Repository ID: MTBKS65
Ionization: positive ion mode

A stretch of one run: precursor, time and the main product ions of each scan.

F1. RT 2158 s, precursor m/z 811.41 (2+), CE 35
736.99 999
680.18 507
736.29 315
1165.56 175
788.15 149
666.11 140
680.97 135
1164.54 119
722.75 104
793.21 98

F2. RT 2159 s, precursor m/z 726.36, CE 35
609.28 999
624.27 449
708.30 348
707.64 343
685.46 299
680.79 204
608.36 199
376.41 182
550.57 175
547.22 174

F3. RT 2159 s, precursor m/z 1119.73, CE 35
1091.67 999
681.13 619
1101.21 615
912.33 605
906.81 566
956.80 520
1103.71 370
948.66 299
796.61 135
683.16 120

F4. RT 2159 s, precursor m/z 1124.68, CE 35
1066.61 999
1065.60 877
1106.60 266
1105.64 167
994.65 69
995.69 64

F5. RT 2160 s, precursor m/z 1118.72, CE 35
794.50 999
387.25 809
946.33 638

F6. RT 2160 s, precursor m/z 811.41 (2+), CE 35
736.63 999
680.09 471
737.49 222
788.23 170
1164.55 162
1165.57 140
666.13 117
681.09 112
723.14 85
793.14 75

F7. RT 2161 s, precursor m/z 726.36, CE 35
685.17 999
608.47 671
609.35 592
702.91 284
708.45 227
711.65 225
691.22 221
693.97 220
692.51 208
487.14 193

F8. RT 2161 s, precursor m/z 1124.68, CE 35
1066.60 999
1065.62 548
1106.58 269
1105.66 120
995.67 65
1038.75 45
994.56 43

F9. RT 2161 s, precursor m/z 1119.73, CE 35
935.43 999
1008.11 777
989.23 526
1109.76 469
828.65 362
1101.18 317
1092.70 312
1083.32 267
779.38 217

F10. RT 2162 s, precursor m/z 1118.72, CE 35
1086.53 999
619.58 845
962.43 781
773.57 639

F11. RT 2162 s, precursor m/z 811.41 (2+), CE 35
736.68 999
680.18 438
737.47 241
788.61 166
1165.58 150
1164.50 124
681.07 115
666.14 111
723.20 81
794.04 75

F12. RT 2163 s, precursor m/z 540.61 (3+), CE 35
522.49 999
736.24 580
523.36 345
468.96 278
408.47 188
327.16 146
259.15 127
494.17 122
226.15 105
318.40 102

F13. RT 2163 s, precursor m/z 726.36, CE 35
608.38 999
609.39 943
625.53 526
564.24 376
709.30 253
702.82 247
685.63 211
330.50 205
707.05 188
708.66 156

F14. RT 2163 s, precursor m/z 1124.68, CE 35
1066.63 999
1065.65 996
1106.70 260
1105.65 222
994.59 68
995.67 67
1095.60 42

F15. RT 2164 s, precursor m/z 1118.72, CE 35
667.60 999
794.37 391
990.52 379
1067.38 344
1086.20 307
1074.44 270
681.83 250
648.27 211
1100.60 173
765.51 78

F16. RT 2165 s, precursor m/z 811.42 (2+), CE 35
736.76 999
680.21 503
737.56 215
788.23 179
1165.61 160
666.52 139
722.77 138
1164.60 121
681.07 94
793.91 88

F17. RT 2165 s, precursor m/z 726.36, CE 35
609.29 999
685.19 618
608.33 503
628.55 211
413.31 210
703.16 176
418.07 137
400.03 124
458.38 118
651.21 118

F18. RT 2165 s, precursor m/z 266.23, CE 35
238.00 999
249.05 979
202.01 516
251.16 236
250.09 110
174.17 79
166.05 72
167.06 67

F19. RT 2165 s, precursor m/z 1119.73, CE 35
934.46 999
1065.14 957
422.43 791
935.46 727
863.65 654
1091.73 578
877.64 520
1048.83 484
990.67 430
667.05 310

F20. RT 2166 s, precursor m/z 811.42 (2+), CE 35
736.98 999
680.22 545
736.36 315
788.28 202
681.01 188
1165.58 166
1164.62 136
722.79 117
793.60 110
666.61 109

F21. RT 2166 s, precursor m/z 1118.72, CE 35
1101.88 999
1049.57 949
666.21 622
890.21 524
909.51 421
614.11 418
521.81 327
991.64 327
720.44 310
962.63 267

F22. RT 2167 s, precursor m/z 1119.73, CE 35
987.09 999
1063.17 837
568.86 666
890.91 380
600.46 325
1075.60 229

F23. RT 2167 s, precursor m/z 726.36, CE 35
609.22 999
708.40 435
608.31 351
707.21 225
683.51 188
596.04 182
339.53 177
689.23 151
664.31 138
685.37 129

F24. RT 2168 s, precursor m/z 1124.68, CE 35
1066.66 999
1065.68 704
1106.62 249
1105.59 153
995.63 63
994.59 60
1096.65 50

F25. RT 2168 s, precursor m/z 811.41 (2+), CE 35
736.58 999
680.06 504
788.15 196
737.48 193
1164.57 154
722.65 109
1165.56 108
680.96 84
793.06 77
1065.48 75

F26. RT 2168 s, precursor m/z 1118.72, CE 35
816.75 999
1074.96 508
681.11 416
794.88 402
909.81 311
485.25 253
1008.95 213
1059.61 181

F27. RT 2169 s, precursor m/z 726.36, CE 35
609.36 999
608.42 281
519.70 202
627.33 167
436.44 159
694.34 141
525.40 139
708.76 134
378.47 121
726.38 119

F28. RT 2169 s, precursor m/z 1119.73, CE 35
1061.50 999
768.99 682
1091.30 500
1091.94 473
1089.56 466
988.55 409
1045.75 290
972.48 190

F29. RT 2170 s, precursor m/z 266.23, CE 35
248.96 999
238.00 722
202.10 495
251.04 245
250.05 126
166.09 123
167.14 75

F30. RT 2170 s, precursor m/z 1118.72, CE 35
1063.87 999
988.98 580
896.07 488
575.46 306
429.51 299
1080.98 197
471.75 196
873.24 128

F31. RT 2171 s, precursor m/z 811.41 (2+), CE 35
736.69 999
680.23 534
737.54 152
722.68 142
788.25 141
1165.53 128
1164.53 124
1065.50 71
1221.60 69
1222.56 55

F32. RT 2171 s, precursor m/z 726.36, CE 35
609.40 999
707.46 602
473.22 258
690.56 198
703.07 180
644.99 171
709.74 164
666.91 163
608.09 136
613.35 108

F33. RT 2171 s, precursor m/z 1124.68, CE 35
1066.65 999
1065.64 573
1106.78 249
1105.69 133
995.67 79
994.67 43

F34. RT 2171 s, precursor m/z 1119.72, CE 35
828.81 999
1076.50 380
875.58 360
793.55 288
1091.73 237
682.44 205
1077.12 140

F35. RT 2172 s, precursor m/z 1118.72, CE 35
1091.81 999
1100.42 864
682.67 679
681.54 527
791.20 226

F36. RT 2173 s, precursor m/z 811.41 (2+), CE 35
736.59 999
680.49 274
679.79 254
788.10 191
737.45 176
1164.52 146
1165.55 128
722.63 112
1065.50 76
665.83 72

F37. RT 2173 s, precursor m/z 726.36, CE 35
609.06 999
707.60 264
637.50 256
666.93 242
377.40 242
608.43 214
694.53 209
711.76 160
419.06 154
685.25 144

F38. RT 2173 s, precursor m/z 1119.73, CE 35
656.32 999
799.65 905
1032.18 631
896.49 543
679.28 404
957.50 226
853.19 151

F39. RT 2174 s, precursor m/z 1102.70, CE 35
665.24 999
666.29 368
647.36 285
1084.50 221
1083.55 200
485.28 195
486.25 143
1043.41 139
648.45 137
892.42 120

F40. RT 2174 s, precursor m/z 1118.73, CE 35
1035.26 999
845.52 265
891.36 169
795.62 155
777.93 131
486.51 122
1102.13 122

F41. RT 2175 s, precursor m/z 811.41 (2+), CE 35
737.02 999
736.32 631
680.64 393
679.81 299
788.14 252
1164.55 200
722.74 187
666.14 172
1165.61 147
793.53 94

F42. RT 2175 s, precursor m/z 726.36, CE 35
609.32 999
685.55 823
708.55 522
707.69 437
365.96 319
710.20 306
686.46 246
702.69 235
608.63 228
688.29 211

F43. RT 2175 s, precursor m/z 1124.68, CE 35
1066.59 999
1065.64 700
1106.68 261
1105.70 143
995.58 72
994.57 52
1038.63 45

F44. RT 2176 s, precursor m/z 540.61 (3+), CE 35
327.17 999
523.47 910
308.01 743
736.18 560
505.42 413
531.96 368
472.09 309
521.30 304
526.32 205
494.46 204

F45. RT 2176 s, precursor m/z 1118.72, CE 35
1100.73 999
488.36 661
1011.40 515
928.40 500
617.99 379
609.29 297
1005.11 271
1092.14 249
520.50 225
795.49 223

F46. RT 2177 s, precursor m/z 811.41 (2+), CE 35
737.06 999
680.16 520
736.34 382
788.21 207
722.74 181
1165.56 180
666.11 165
1164.53 143
680.96 138
793.72 98

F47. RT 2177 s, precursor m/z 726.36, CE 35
609.29 999
685.38 881
707.30 555
608.34 422
679.56 325
468.62 238
640.53 226
708.30 189
268.23 186
413.42 176

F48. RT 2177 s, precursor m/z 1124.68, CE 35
1066.61 999
1065.61 867
1106.62 259
1105.67 194
995.64 77
994.57 56

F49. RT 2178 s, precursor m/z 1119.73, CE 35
1091.25 999
957.29 986
947.34 920
578.20 812
960.78 768
487.44 363
1021.94 344
1008.66 207
835.08 165

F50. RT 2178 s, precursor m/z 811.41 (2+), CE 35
737.13 999
736.33 722
680.36 355
679.74 284
722.73 213
788.60 204
1164.57 161
666.07 149
1165.56 131
1065.49 124

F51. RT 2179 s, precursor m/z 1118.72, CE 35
893.67 999
666.45 294

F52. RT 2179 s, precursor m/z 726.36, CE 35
609.10 999
707.87 376
685.34 340
627.68 256
690.08 201
610.14 165
703.23 135
726.23 109
529.59 89
708.76 86

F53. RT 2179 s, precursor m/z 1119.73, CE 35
1101.52 999
665.14 976
824.05 873
558.27 770
750.79 589
479.42 584
449.25 454
681.48 335
990.29 324
1083.97 263

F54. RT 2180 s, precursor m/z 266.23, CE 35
249.00 999
238.02 513
202.04 270
250.99 143
250.04 114
166.03 84

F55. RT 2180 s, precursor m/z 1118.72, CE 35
1101.14 999
1113.32 988
794.20 715
694.17 697
762.75 599
1002.40 420
1099.68 410
779.32 373
1075.01 235
840.52 200

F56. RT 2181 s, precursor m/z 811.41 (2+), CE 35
737.02 999
680.09 646
736.35 639
680.92 251
1165.52 195
1164.49 195
722.74 188
788.50 182
666.16 173
787.81 97

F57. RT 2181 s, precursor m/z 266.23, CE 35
249.00 999
237.97 598
202.01 394
250.98 206
167.11 91
249.99 80
166.02 72

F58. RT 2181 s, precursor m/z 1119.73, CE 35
962.66 999
1000.55 877
1091.70 780
957.40 650
802.09 579
519.62 535
978.96 454
964.70 323
776.43 198

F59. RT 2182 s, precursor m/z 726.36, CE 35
609.14 999
685.32 805
628.40 379
232.40 282
690.64 258
608.18 230
609.88 225
708.76 199
703.35 194
707.69 190

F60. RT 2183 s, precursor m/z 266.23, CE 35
238.02 999
202.05 587
251.12 535
249.16 450
250.06 217
167.12 179
166.04 152
175.05 78
223.11 58
225.04 57
